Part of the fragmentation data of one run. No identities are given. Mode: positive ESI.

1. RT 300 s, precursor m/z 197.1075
#Mass, INTENSITY
68.0112, 47
70.0267, 364
72.0423, 118
83.0126, 62
98.0263, 658
100.0416, 85
110.0296, 60
111.9946, 60
124.0830, 525
135.0605, 41
141.1120, 75
152.0811, 56
153.0388, 118
154.0478, 1000
155.0511, 123
169.1105, 256
180.0790, 55
197.1062, 438

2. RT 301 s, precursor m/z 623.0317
#Mass, INTENSITY
125.9624, 45
269.9217, 58
287.9354, 46
289.9301, 77
291.9255, 49
311.9353, 42
329.9474, 48
331.9418, 140
351.9503, 101
353.9453, 55
393.9636, 246
395.9597, 44
413.9704, 171
415.9659, 151
455.9820, 216
457.9780, 53
475.9907, 226
477.9845, 419
540.0035, 1000
541.0060, 108
558.0148, 349
623.0314, 851

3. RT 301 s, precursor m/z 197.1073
#Mass, INTENSITY
70.0266, 647
72.0425, 180
98.0257, 575
98.9415, 74
99.0269, 43
100.0412, 119
124.0829, 837
137.0426, 54
141.1113, 104
152.0835, 68
153.0414, 242
154.0476, 1000
155.0501, 103
169.1089, 343
180.0794, 75
197.1071, 421

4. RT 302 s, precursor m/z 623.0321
#Mass, INTENSITY
125.9622, 50
269.9220, 56
287.9342, 47
289.9299, 73
290.9136, 44
291.9256, 50
331.9429, 139
351.9497, 89
353.9448, 53
373.9561, 47
393.9628, 246
395.9580, 48
413.9706, 169
415.9653, 140
455.9817, 216
457.9794, 68
475.9895, 236
477.9850, 388
540.0036, 1000
541.0052, 91
558.0150, 349
623.0320, 820

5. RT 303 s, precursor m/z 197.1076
#Mass, INTENSITY
70.0264, 405
72.0426, 200
98.0261, 683
111.9950, 45
116.9559, 54
124.0823, 663
137.0408, 83
141.1108, 87
149.0745, 53
153.0406, 213
153.0772, 63
154.0474, 1000
155.0537, 146
169.1105, 308
195.0881, 90
197.1084, 330

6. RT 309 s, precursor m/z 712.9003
#Mass, INTENSITY
86.0606, 798
129.0734, 289
143.0539, 160
176.0143, 499
187.1202, 226
189.0655, 160
201.1026, 812
203.0643, 177
229.1020, 326
231.0622, 1000
247.0578, 688
258.0916, 253
284.1467, 228
286.1261, 366
299.2447, 210
300.1436, 198
302.1030, 417
318.0969, 216
399.1265, 189
417.1374, 661
433.1333, 238
530.2266, 187

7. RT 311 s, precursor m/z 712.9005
#Mass, INTENSITY
86.0612, 641
129.0739, 438
176.0134, 560
187.1216, 165
199.1589, 190
201.1025, 551
227.1558, 160
229.1006, 360
231.0615, 1000
247.0584, 623
258.0933, 221
275.1916, 159
284.1472, 264
286.1264, 214
299.2431, 186
300.1465, 164
302.1048, 439
369.1340, 157
399.1259, 164
417.1363, 787
433.1333, 217
530.2246, 217

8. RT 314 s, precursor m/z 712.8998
#Mass, INTENSITY
86.0608, 719
129.0737, 389
176.0141, 525
199.1589, 202
201.1031, 681
219.0616, 178
229.1004, 337
231.0613, 1000
232.0654, 158
247.0565, 435
258.0913, 276
284.1447, 183
286.1281, 288
299.2450, 174
300.1432, 252
302.1030, 425
318.0995, 174
342.1928, 133
399.1261, 163
417.1356, 353
433.1334, 188
530.2238, 147

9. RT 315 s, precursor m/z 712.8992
#Mass, INTENSITY
86.0610, 881
129.0726, 336
143.0525, 134
176.0147, 419
187.1220, 146
189.0650, 159
199.1604, 191
201.1021, 428
229.1012, 363
231.0623, 1000
247.0581, 379
258.0926, 254
284.1486, 211
286.1260, 465
299.2445, 215
300.1440, 144
302.1028, 332
318.1024, 174
399.1265, 145
417.1357, 476
433.1308, 197
530.2227, 135

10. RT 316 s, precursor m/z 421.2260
#Mass, INTENSITY
98.9423, 376
109.0707, 122
112.9585, 142
130.9726, 1000
148.9862, 615
166.9964, 189
183.1279, 117
187.0066, 110
211.1257, 196
351.9492, 108
359.1289, 116
362.2578, 802
363.2580, 108
377.1422, 132
393.9651, 116
413.9804, 189
421.2200, 107

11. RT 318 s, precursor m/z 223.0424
#Mass, INTENSITY
73.0073, 42
98.9412, 40
150.9970, 61
164.9610, 46
169.0126, 119
176.9636, 40
188.9973, 51
190.9789, 576
191.9772, 60
207.0107, 747
208.9907, 1000
209.9938, 141
210.9940, 63
214.9689, 54

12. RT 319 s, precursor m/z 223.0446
#Mass, INTENSITY
73.0096, 62
132.9858, 32
148.9860, 31
150.9978, 72
152.9799, 25
169.0103, 176
178.9429, 25
180.9587, 37
190.9793, 634
191.9803, 86
192.9774, 79
194.9749, 34
196.9541, 41
198.9680, 25
207.0125, 668
208.0118, 62
208.9924, 1000
209.9918, 101
210.9911, 97
214.9662, 61

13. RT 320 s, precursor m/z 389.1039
#Mass, INTENSITY
149.0181, 75
150.9980, 21
167.0308, 95
207.0117, 159
208.0125, 42
208.9933, 21
223.0447, 343
224.0451, 58
225.0244, 1000
226.0246, 211
227.0205, 93
281.0370, 105
282.0386, 27
283.0171, 59
284.0201, 20
284.9959, 41
299.0485, 289
300.0493, 94
301.0476, 49

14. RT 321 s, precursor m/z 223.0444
#Mass, INTENSITY
118.9667, 48
132.9837, 83
150.9969, 97
164.9396, 41
167.0367, 55
169.0112, 75
170.9913, 56
190.9791, 742
191.9804, 105
192.9797, 118
207.0120, 771
208.9911, 1000
209.9905, 83
210.9899, 120
214.9677, 56

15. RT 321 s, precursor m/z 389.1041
#Mass, INTENSITY
149.0183, 97
167.0310, 125
207.0125, 203
208.0128, 41
208.9943, 22
223.0449, 344
224.0459, 80
225.0245, 1000
226.0251, 218
227.0209, 91
265.0047, 25
266.9832, 23
281.0374, 102
282.0382, 21
283.0178, 71
284.9966, 34
299.0484, 345
300.0497, 93
301.0466, 52

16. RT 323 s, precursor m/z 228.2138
#Mass, INTENSITY
81.0328, 54
88.0405, 119
95.0518, 48
102.0585, 108
116.0751, 55
130.9727, 80
148.0601, 54
172.1498, 48
228.2134, 1000

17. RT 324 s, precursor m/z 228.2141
#Mass, INTENSITY
88.0415, 63
102.0576, 167
125.0418, 121
130.9717, 61
148.0619, 52
172.0590, 56
228.2134, 1000

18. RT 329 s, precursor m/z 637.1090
#Mass, INTENSITY
283.2556, 44
637.1074, 1000

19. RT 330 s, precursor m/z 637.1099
#Mass, INTENSITY
223.0468, 27
637.1081, 1000

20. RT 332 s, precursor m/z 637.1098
#Mass, INTENSITY
283.2480, 23
635.1467, 24
635.3062, 21
637.1070, 1000

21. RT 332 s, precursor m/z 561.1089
#Mass, INTENSITY
299.0461, 43
561.1077, 1000

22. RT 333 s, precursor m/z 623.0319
#Mass, INTENSITY
269.9209, 49
287.9340, 42
289.9301, 79
291.9250, 39
329.9485, 42
331.9429, 126
333.9391, 45
351.9502, 90
373.9546, 46
393.9632, 244
395.9579, 53
413.9704, 146
415.9660, 119
455.9824, 188
457.9780, 63
475.9898, 255
477.9847, 394
478.9811, 40
540.0038, 1000
541.0058, 97
558.0145, 311
623.0315, 868

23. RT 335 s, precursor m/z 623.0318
#Mass, INTENSITY
125.9624, 39
269.9205, 51
287.9319, 47
289.9290, 79
290.9133, 43
291.9258, 47
329.9479, 41
331.9428, 126
351.9501, 107
353.9460, 46
393.9637, 255
395.9581, 56
413.9700, 152
415.9652, 148
455.9823, 207
457.9790, 63
475.9894, 245
477.9858, 383
540.0040, 1000
541.0059, 106
558.0157, 310
623.0319, 844

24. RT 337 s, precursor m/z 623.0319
#Mass, INTENSITY
125.9617, 44
269.9220, 46
287.9340, 52
289.9293, 67
290.9139, 45
331.9426, 125
333.9383, 42
351.9516, 94
353.9465, 56
373.9568, 49
393.9637, 235
395.9599, 45
413.9703, 149
415.9654, 140
455.9820, 195
457.9772, 68
475.9890, 238
477.9850, 410
540.0035, 1000
541.0052, 83
558.0146, 328
623.0315, 883

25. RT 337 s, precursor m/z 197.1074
#Mass, INTENSITY
70.0265, 543
72.0429, 77
91.0206, 51
98.0253, 503
100.0427, 110
111.9948, 53
124.0819, 385
126.0510, 52
137.0440, 56
141.1114, 152
153.0397, 194
154.0485, 1000
169.1100, 303
180.0807, 50
197.1095, 304

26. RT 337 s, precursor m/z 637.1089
#Mass, INTENSITY
167.0319, 30
283.2471, 33
589.2920, 66
635.3068, 100
637.1089, 1000

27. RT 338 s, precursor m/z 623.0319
#Mass, INTENSITY
269.9220, 56
287.9345, 49
289.9309, 79
290.9141, 42
329.9483, 42
331.9423, 146
351.9508, 93
353.9458, 48
373.9565, 52
393.9625, 257
395.9610, 43
413.9700, 150
415.9667, 157
455.9838, 209
457.9799, 64
475.9895, 227
477.9850, 394
478.9832, 45
540.0042, 1000
541.0082, 91
558.0152, 346
623.0319, 855

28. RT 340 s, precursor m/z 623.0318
#Mass, INTENSITY
125.9619, 46
269.9214, 43
289.9304, 68
290.9141, 46
291.9249, 43
329.9475, 42
331.9425, 134
333.9364, 46
351.9499, 104
373.9560, 52
393.9634, 256
395.9586, 44
413.9703, 130
415.9660, 146
455.9816, 213
457.9777, 72
475.9894, 232
477.9853, 393
540.0029, 1000
541.0059, 87
558.0151, 330
623.0311, 794

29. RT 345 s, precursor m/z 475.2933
#Mass, INTENSITY
147.0894, 27
223.0469, 21
225.0248, 43
251.0307, 1000
252.0334, 113
307.0966, 819
308.1021, 181
309.1015, 27
325.1062, 24
363.1623, 585
364.1664, 167
419.2295, 23

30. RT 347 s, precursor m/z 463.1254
#Mass, INTENSITY
149.0187, 63
167.0317, 81
207.0120, 165
208.0128, 36
223.0452, 529
224.0455, 150
225.0250, 949
226.0254, 234
227.0209, 109
266.9847, 63
281.0370, 301
282.0371, 97
283.0204, 88
284.0190, 34
284.9961, 129
285.9964, 44
297.0694, 42
299.0490, 1000
300.0496, 331
301.0471, 159
355.0598, 89
356.0598, 41

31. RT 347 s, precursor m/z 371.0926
#Mass, INTENSITY
73.0083, 208
91.0224, 66
149.0179, 76
167.0289, 45
169.0100, 39
225.0221, 47
250.9488, 48
266.9839, 448
267.9839, 100
268.9654, 165
269.9627, 53
281.0365, 88
283.0176, 111
284.9963, 1000
285.9995, 146
286.9940, 163
299.0487, 281
300.0490, 76
301.0485, 39
303.0069, 111
304.0041, 43
355.0591, 39

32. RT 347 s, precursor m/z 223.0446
#Mass, INTENSITY
73.0087, 55
81.0336, 24
118.9682, 24
132.9870, 27
136.9793, 30
150.9998, 95
169.0104, 71
170.9883, 37
178.9443, 29
180.9237, 24
190.9799, 661
191.9811, 78
192.9707, 30
194.9744, 50
196.9541, 35
198.9674, 32
206.9769, 25
207.0125, 811
208.0101, 58
208.9921, 1000
209.9934, 103
210.9902, 75

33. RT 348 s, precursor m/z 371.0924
#Mass, INTENSITY
73.0089, 152
91.0196, 58
149.0202, 130
150.9951, 55
167.0326, 117
250.9521, 60
265.0037, 131
266.9837, 389
267.9867, 64
268.9624, 406
269.9642, 49
271.9632, 47
281.0388, 156
283.0180, 146
284.9960, 1000
285.9988, 246
286.9897, 121
299.0518, 399
300.0440, 63
303.0122, 97
357.0615, 49
368.4104, 49

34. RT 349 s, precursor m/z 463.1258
#Mass, INTENSITY
149.0183, 65
167.0313, 72
207.0126, 150
208.0128, 45
223.0448, 505
224.0458, 127
225.0247, 874
226.0257, 200
227.0209, 110
266.9833, 70
281.0368, 250
282.0370, 99
283.0172, 102
284.0197, 31
284.9965, 133
285.9979, 45
297.0690, 33
299.0487, 1000
300.0497, 343
301.0458, 132
355.0595, 75
356.0598, 31

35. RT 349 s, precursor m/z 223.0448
#Mass, INTENSITY
73.0075, 63
132.9868, 37
150.9975, 43
164.9598, 33
169.0120, 100
170.9898, 45
178.9381, 25
190.9794, 474
191.9750, 32
192.9751, 60
196.9543, 103
207.0129, 538
208.0129, 62
208.9918, 1000
209.9906, 89
210.9895, 105
214.9658, 39

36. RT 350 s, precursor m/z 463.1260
#Mass, INTENSITY
73.0087, 32
149.0190, 79
167.0316, 73
207.0121, 189
208.0129, 36
223.0449, 536
224.0455, 142
225.0245, 925
226.0252, 227
227.0202, 95
266.9858, 61
281.0367, 303
282.0385, 92
283.0174, 95
284.0189, 34
284.9959, 161
285.9968, 41
297.0695, 37
299.0486, 1000
300.0498, 312
301.0476, 159
355.0605, 81

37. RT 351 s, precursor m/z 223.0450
#Mass, INTENSITY
151.0002, 143
169.0121, 46
190.9794, 751
191.9780, 58
192.9790, 110
207.0125, 499
208.0131, 128
208.9920, 1000
209.9964, 83
210.9887, 65
214.9714, 44

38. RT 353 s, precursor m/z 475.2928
#Mass, INTENSITY
174.9950, 27
251.0299, 1000
252.0342, 181
253.0351, 31
269.0413, 31
307.0977, 958
308.0987, 192
363.1626, 670
364.1682, 164
365.1663, 36
419.2296, 33
420.2303, 21

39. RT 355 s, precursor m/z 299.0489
#Mass, INTENSITY
73.0101, 120
207.0130, 180
209.0027, 49
223.0070, 51
225.0242, 584
227.0042, 178
246.9971, 45
248.9689, 151
249.9733, 45
256.2495, 173
265.0056, 485
266.0032, 93
266.9841, 933
267.9831, 189
268.9837, 171
281.0371, 385
282.0390, 67
283.0182, 925
284.0179, 95
285.0140, 127
286.0048, 78
299.0475, 1000

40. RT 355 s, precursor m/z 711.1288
#Mass, INTENSITY
95.0505, 18
129.0727, 16
161.0676, 18
199.1561, 19
201.1014, 55
223.0436, 20
231.0646, 82
274.1086, 24
284.1479, 31
286.1261, 27
299.2452, 275
300.2511, 44
302.1042, 36
313.2625, 94
353.2546, 16
359.0162, 23
417.1371, 36
418.1376, 20
519.2584, 44
537.4811, 20
538.4854, 22
711.1299, 1000

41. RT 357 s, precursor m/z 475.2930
#Mass, INTENSITY
147.0916, 35
195.0900, 27
251.0310, 1000
252.0347, 130
269.0413, 25
307.0973, 755
308.1016, 197
325.1052, 37
363.1630, 841
364.1625, 165
419.2298, 55

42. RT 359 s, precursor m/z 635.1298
#Mass, INTENSITY
223.0473, 23
283.2508, 24
299.0450, 23
301.0483, 22
304.2478, 70
305.2457, 29
353.2570, 377
354.2606, 51
355.0529, 19
357.0547, 27
617.1182, 27
633.1649, 35
633.4553, 83
635.1287, 1000

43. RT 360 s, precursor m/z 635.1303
#Mass, INTENSITY
223.0500, 14
225.0255, 15
227.0266, 12
299.0460, 42
304.2560, 19
353.2560, 124
354.2596, 50
355.0591, 32
356.0630, 18
357.0591, 21
431.0873, 13
633.2832, 12
633.4557, 123
635.1273, 1000

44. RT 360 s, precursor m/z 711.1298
#Mass, INTENSITY
86.0607, 25
129.0733, 11
201.1016, 15
231.0619, 30
274.1078, 11
284.1466, 16
286.1239, 13
299.2467, 137
300.2505, 27
313.2610, 61
353.2523, 11
357.0539, 17
359.0258, 12
361.0168, 16
416.0322, 15
417.0287, 14
417.1396, 13
537.4896, 40
538.4863, 15
693.1246, 29
695.1235, 12
711.1303, 1000

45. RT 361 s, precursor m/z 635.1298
#Mass, INTENSITY
223.0446, 15
225.0406, 21
283.2498, 12
286.0049, 12
286.9928, 14
299.0508, 30
304.2485, 20
353.2624, 40
356.0622, 12
357.0570, 29
358.0551, 19
617.1168, 16
633.1546, 22
633.4595, 67
635.1306, 1000

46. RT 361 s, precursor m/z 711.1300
#Mass, INTENSITY
86.0614, 20
162.0535, 18
201.1024, 16
229.0979, 26
231.0635, 21
276.1963, 18
284.1433, 15
299.2452, 256
300.2463, 44
313.2613, 135
314.2621, 20
357.0514, 14
361.0228, 21
399.1313, 18
417.0254, 15
417.1369, 37
418.1386, 25
427.2328, 26
537.4872, 75
538.4962, 17
573.4945, 18
711.1288, 1000

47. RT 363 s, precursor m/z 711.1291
#Mass, INTENSITY
86.0602, 17
129.0750, 27
163.9812, 15
201.1018, 19
203.0641, 20
231.0620, 47
299.2461, 285
300.2484, 23
313.2612, 87
373.0898, 18
417.1329, 15
427.2435, 25
537.4823, 47
538.4884, 17
673.4763, 21
693.1140, 18
694.1119, 16
711.1300, 1000

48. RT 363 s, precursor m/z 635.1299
#Mass, INTENSITY
299.0490, 27
300.0471, 36
355.0591, 30
357.0554, 28
361.0155, 19
431.0732, 19
618.1316, 25
633.4570, 105
635.1291, 1000

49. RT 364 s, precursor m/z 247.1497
#Mass, INTENSITY
98.0262, 149
120.0501, 326
124.0578, 1000
125.0599, 53
148.0584, 244
154.0479, 468
165.0901, 98
189.0916, 64

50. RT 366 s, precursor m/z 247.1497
#Mass, INTENSITY
70.0274, 82
98.0273, 131
105.0375, 50
107.0273, 92
120.0507, 490
124.0572, 1000
125.0596, 86
148.0611, 437
154.0479, 226
165.0912, 128

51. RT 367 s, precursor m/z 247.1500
#Mass, INTENSITY
83.0246, 76
98.0264, 75
103.0220, 47
107.0279, 100
120.0508, 137
124.0572, 1000
125.0624, 31
148.0606, 218
153.0402, 47
154.0480, 187
165.0894, 98
172.0875, 41

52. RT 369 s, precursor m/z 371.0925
#Mass, INTENSITY
73.0094, 212
91.0241, 50
132.9859, 54
149.0195, 85
167.0292, 45
169.0114, 49
225.0251, 53
266.9837, 391
267.9856, 118
268.9629, 303
269.9630, 93
281.0358, 183
283.0170, 172
284.9955, 1000
285.9959, 201
286.9936, 133
299.0482, 395
300.0476, 112
301.0470, 71
303.0086, 85
304.0132, 64
355.0559, 108

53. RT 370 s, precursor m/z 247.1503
#Mass, INTENSITY
70.0291, 47
83.0254, 72
98.0257, 99
103.0211, 67
107.0281, 153
120.0517, 194
124.0568, 1000
148.0608, 322
153.0397, 82
154.0472, 346
165.0900, 138

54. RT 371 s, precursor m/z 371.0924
#Mass, INTENSITY
73.0092, 172
91.0236, 99
149.0193, 75
167.0312, 88
169.0116, 53
225.0264, 50
265.0039, 70
266.9831, 432
267.9846, 96
268.9633, 311
269.9667, 74
270.9607, 52
281.0372, 121
283.0179, 115
284.9950, 1000
285.9963, 243
286.9934, 129
299.0500, 399
300.0494, 89
301.0447, 45
303.0084, 97
355.0613, 61

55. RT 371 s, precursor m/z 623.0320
#Mass, INTENSITY
269.9207, 49
287.9357, 38
289.9304, 53
331.9446, 110
333.9378, 46
351.9496, 73
353.9460, 43
373.9559, 39
393.9630, 227
395.9601, 38
413.9699, 131
415.9662, 119
455.9816, 180
457.9785, 57
475.9883, 208
477.9843, 360
540.0036, 1000
541.0052, 81
558.0151, 285
623.0312, 884

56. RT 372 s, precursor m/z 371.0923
#Mass, INTENSITY
73.0088, 263
91.0225, 94
149.0181, 107
167.0311, 107
169.0106, 56
225.0249, 66
250.9528, 52
265.0035, 45
266.9837, 471
267.9844, 98
268.9640, 381
269.9637, 98
281.0363, 140
283.0170, 157
284.9959, 1000
285.9959, 210
286.9928, 145
299.0482, 386
300.0497, 104
301.0454, 57
303.0070, 102
355.0587, 55

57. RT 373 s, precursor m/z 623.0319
#Mass, INTENSITY
269.9207, 39
287.9341, 45
289.9297, 73
290.9136, 44
329.9457, 41
331.9428, 117
351.9498, 59
353.9463, 50
393.9640, 233
395.9597, 45
413.9709, 143
415.9651, 128
455.9824, 182
457.9785, 54
475.9899, 212
477.9849, 396
540.0035, 1000
541.0054, 86
558.0152, 347
623.0319, 868

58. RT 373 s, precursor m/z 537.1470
#Mass, INTENSITY
73.0089, 183
149.0191, 64
167.0316, 62
207.0119, 94
223.0451, 586
224.0465, 136
225.0249, 544
226.0249, 140
227.0219, 68
266.9846, 254
281.0363, 148
284.9960, 797
285.9967, 232
286.9950, 112
299.0488, 588
300.0498, 176
301.0475, 103
303.0073, 79
355.0603, 1000
356.0616, 345
357.0579, 192
371.0917, 124

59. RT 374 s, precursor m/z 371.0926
#Mass, INTENSITY
73.0088, 213
91.0226, 89
149.0182, 115
167.0317, 121
169.0112, 62
225.0253, 55
250.9510, 48
266.9841, 427
267.9837, 83
268.9646, 382
269.9646, 81
270.9610, 44
281.0378, 163
283.0167, 154
284.9953, 1000
285.9962, 227
286.9936, 159
299.0491, 417
300.0500, 104
301.0444, 53
303.0083, 123
355.0603, 74

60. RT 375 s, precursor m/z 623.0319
#Mass, INTENSITY
287.9330, 38
289.9290, 65
290.9145, 45
291.9276, 39
331.9428, 114
333.9385, 38
351.9492, 84
353.9449, 51
393.9627, 243
395.9588, 49
413.9708, 130
415.9663, 148
455.9823, 204
457.9781, 68
475.9905, 241
477.9851, 394
540.0039, 1000
541.0040, 88
558.0144, 318
559.0190, 40
623.0319, 898

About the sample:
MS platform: impact HD
Preparation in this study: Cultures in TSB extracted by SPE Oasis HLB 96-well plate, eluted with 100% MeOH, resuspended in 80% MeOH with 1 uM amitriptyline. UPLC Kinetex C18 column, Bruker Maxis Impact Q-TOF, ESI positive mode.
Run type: pooled QC
Title: Human Skin Microbiome Isolates
Keywords: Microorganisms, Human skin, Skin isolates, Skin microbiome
